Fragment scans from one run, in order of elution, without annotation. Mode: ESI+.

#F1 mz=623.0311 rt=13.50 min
289.9425	203
331.9533	351
351.9614	201
393.9702	456
413.9761	268
415.9725	285
455.9885	263
475.9926	235
477.9902	507
540.0056	877
558.0170	264
623.0327	999

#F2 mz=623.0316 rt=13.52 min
289.9422	171
331.9543	279
351.9607	230
393.9709	522
413.9768	305
415.9708	229
455.9891	309
475.9955	390
477.9900	468
540.0087	968
558.0193	321
623.0317	999

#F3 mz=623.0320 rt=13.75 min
274.9324	186
289.9397	174
351.9586	314
393.9679	531
413.9794	219
455.9867	338
475.9932	317
477.9878	522
540.0067	806
558.0190	353
623.0311	999

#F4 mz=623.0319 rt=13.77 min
125.9905	183
269.9381	182
289.9429	150
331.9525	244
351.9588	185
393.9716	403
413.9795	257
415.9730	256
455.9856	324
475.9943	216
477.9894	376
540.0066	731
558.0164	252
623.0320	999

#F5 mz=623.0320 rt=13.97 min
289.9436	303
331.9529	270
353.9572	215
393.9700	480
413.9765	280
415.9714	282
455.9868	357
475.9945	382
477.9899	418
540.0035	857
558.0164	280
623.0324	999

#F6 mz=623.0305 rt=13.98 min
125.9895	179
289.9433	201
331.9556	353
393.9722	562
413.9759	231
455.9888	335
475.9913	314
477.9917	398
540.0058	871
558.0179	283
623.0330	999

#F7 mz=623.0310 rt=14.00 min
289.9431	238
331.9524	325
351.9591	285
393.9701	592
413.9763	357
415.9743	277
455.9873	342
475.9944	409
477.9893	526
540.0068	920
558.0157	285
623.0331	999

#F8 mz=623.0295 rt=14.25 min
331.9545	367
393.9719	379
413.9781	325
455.9897	331
475.9929	308
477.9877	427
540.0082	809
558.0185	335
623.0307	999

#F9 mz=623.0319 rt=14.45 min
351.9620	244
393.9690	393
455.9844	284
475.9923	247
477.9890	374
540.0054	808
558.0135	223
623.0309	999

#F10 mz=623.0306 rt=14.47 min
289.9425	236
331.9525	359
393.9705	423
413.9772	363
415.9734	250
455.9856	202
475.9946	334
477.9888	538
540.0054	829
558.0159	301
623.0312	999

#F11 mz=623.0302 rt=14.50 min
269.9377	221
289.9435	252
331.9533	286
351.9590	257
393.9709	413
413.9789	303
415.9723	375
455.9866	237
475.9924	386
477.9888	460
540.0059	879
558.0171	285
623.0288	999

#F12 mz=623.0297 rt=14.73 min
125.9901	170
289.9448	217
331.9538	341
351.9584	244
393.9721	502
413.9779	290
415.9710	191
475.9938	295
477.9912	355
540.0056	750
558.0162	285
623.0317	999

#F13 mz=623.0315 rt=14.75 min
125.9897	256
331.9529	321
351.9590	251
393.9707	504
455.9875	380
475.9968	448
477.9905	446
540.0044	959
558.0162	455
623.0307	999

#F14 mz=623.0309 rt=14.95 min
331.9530	365
393.9717	482
455.9871	406
477.9896	439
540.0073	747
623.0302	999

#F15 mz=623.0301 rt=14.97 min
393.9716	436
413.9785	339
455.9859	298
475.9911	375
477.9905	500
540.0062	680
558.0150	342
623.0340	999

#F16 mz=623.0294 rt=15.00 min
331.9565	219
475.9924	374
477.9890	332
540.0053	690
558.0164	255
623.0328	999

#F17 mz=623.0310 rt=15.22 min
331.9530	396
393.9710	547
413.9755	331
415.9739	326
475.9934	415
477.9877	411
540.0060	999
558.0171	293
623.0321	810

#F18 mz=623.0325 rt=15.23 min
125.9908	172
269.9355	169
331.9513	241
393.9683	409
413.9777	206
415.9700	243
455.9894	301
475.9927	257
477.9890	319
540.0065	771
623.0313	999

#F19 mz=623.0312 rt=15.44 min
331.9547	250
393.9704	492
455.9866	331
477.9905	435
540.0073	745
623.0315	999

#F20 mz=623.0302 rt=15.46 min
125.9901	189
289.9423	237
331.9553	249
351.9614	239
393.9732	527
413.9781	369
475.9962	251
477.9909	477
540.0065	874
558.0171	299
623.0331	999

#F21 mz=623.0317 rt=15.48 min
125.9899	199
331.9555	431
393.9715	470
413.9775	344
455.9906	327
475.9934	420
477.9895	489
540.0055	806
558.0192	282
623.0306	999

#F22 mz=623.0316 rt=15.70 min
331.9542	253
393.9695	411
475.9939	306
477.9909	355
540.0065	786
623.0319	999

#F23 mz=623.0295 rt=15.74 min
393.9725	414
413.9776	379
455.9878	278
477.9904	404
540.0065	881
558.0190	361
623.0327	999

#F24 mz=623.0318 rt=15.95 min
351.9628	251
393.9717	335
455.9871	259
477.9873	361
540.0074	688
623.0314	999

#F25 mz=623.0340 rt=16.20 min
413.9755	316
455.9877	357
477.9914	394
540.0077	771
623.0305	999

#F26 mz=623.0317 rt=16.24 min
393.9716	301
477.9903	352
540.0057	609
623.0297	999

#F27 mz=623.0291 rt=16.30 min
331.9531	341
393.9704	494
475.9930	319
477.9892	383
540.0080	855
623.0330	999

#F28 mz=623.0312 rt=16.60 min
331.9552	324
413.9765	325
477.9893	370
540.0048	717
558.0171	309
623.0324	999

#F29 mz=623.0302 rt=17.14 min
393.9741	476
477.9911	544
540.0065	915
558.0148	377
623.0319	999

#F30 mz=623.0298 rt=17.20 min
393.9701	266
540.0056	647
558.0167	292
623.0291	999

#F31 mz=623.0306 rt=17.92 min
393.9705	376
540.0081	717
623.0311	999

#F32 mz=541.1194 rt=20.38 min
64.9759	47
200.9516	195
336.9267	210
404.9149	85
541.1199	999

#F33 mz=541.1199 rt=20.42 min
64.9765	41
200.9522	184
336.9279	116
404.9156	50
541.1211	999

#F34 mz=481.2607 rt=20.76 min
481.2616	999

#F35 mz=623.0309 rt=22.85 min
475.9936	315
477.9923	511
540.0068	689
623.0319	999

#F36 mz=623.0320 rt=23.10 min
289.9417	180
331.9552	192
393.9703	433
413.9784	193
455.9882	348
475.9973	315
477.9904	461
540.0062	767
558.0153	256
623.0314	999

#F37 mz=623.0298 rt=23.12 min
289.9425	229
331.9552	373
351.9590	205
393.9696	457
415.9724	191
455.9873	270
475.9941	293
477.9907	508
540.0067	817
558.0179	229
623.0320	999

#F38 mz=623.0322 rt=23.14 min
331.9523	210
393.9691	321
413.9801	208
415.9732	194
455.9872	231
475.9930	237
477.9888	257
540.0054	693
558.0161	236
623.0319	999

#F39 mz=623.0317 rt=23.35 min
274.9318	116
289.9431	133
291.9362	122
331.9547	333
351.9612	171
393.9693	377
413.9783	269
415.9716	243
455.9867	326
475.9924	265
477.9894	494
540.0058	729
558.0179	250
623.0319	999

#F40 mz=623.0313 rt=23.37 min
125.9903	129
289.9436	169
291.9391	136
331.9549	203
351.9631	150
393.9698	440
413.9771	273
415.9728	223
455.9883	342
475.9951	228
477.9908	345
540.0059	759
558.0184	244
623.0306	999

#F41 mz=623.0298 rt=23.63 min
289.9433	124
290.9262	126
331.9541	261
351.9623	125
393.9711	419
413.9765	229
415.9713	245
455.9866	248
475.9934	304
477.9894	383
540.0060	696
541.0121	103
558.0160	271
623.0306	999

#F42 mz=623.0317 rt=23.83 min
125.9900	199
269.9368	182
289.9431	199
290.9256	186
331.9536	338
351.9605	224
393.9717	493
413.9775	252
455.9898	381
475.9929	358
477.9903	532
540.0048	847
558.0184	260
623.0316	999

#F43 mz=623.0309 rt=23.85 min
269.9344	155
289.9435	226
331.9532	308
351.9586	216
393.9703	529
413.9781	344
415.9726	268
455.9872	345
457.9828	147
475.9943	339
477.9894	527
540.0059	872
558.0163	311
623.0317	999

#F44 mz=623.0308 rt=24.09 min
269.9377	212
289.9435	215
290.9262	196
331.9552	282
351.9604	294
393.9710	572
413.9773	370
415.9731	370
455.9894	323
475.9927	321
477.9905	578
540.0051	965
558.0154	278
623.0330	999

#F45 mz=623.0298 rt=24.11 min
289.9434	192
291.9373	135
331.9521	254
351.9609	194
393.9706	312
413.9780	254
455.9880	295
475.9934	328
477.9919	306
540.0073	653
558.0147	260
623.0308	999

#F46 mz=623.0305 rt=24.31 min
289.9444	197
393.9703	294
413.9752	191
455.9897	261
475.9975	278
477.9874	356
540.0082	676
558.0172	361
623.0321	999

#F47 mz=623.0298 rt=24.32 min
331.9539	173
351.9599	165
393.9710	198
455.9885	269
475.9953	243
477.9902	296
540.0076	617
558.0173	173
623.0325	999

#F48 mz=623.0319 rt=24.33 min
125.9914	171
289.9440	237
393.9733	360
413.9792	201
415.9701	209
455.9875	234
475.9937	324
477.9890	357
540.0062	801
558.0147	254
623.0317	999

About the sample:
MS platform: impact II
Sample: method: positive mode, impact II; run type: blank
Project: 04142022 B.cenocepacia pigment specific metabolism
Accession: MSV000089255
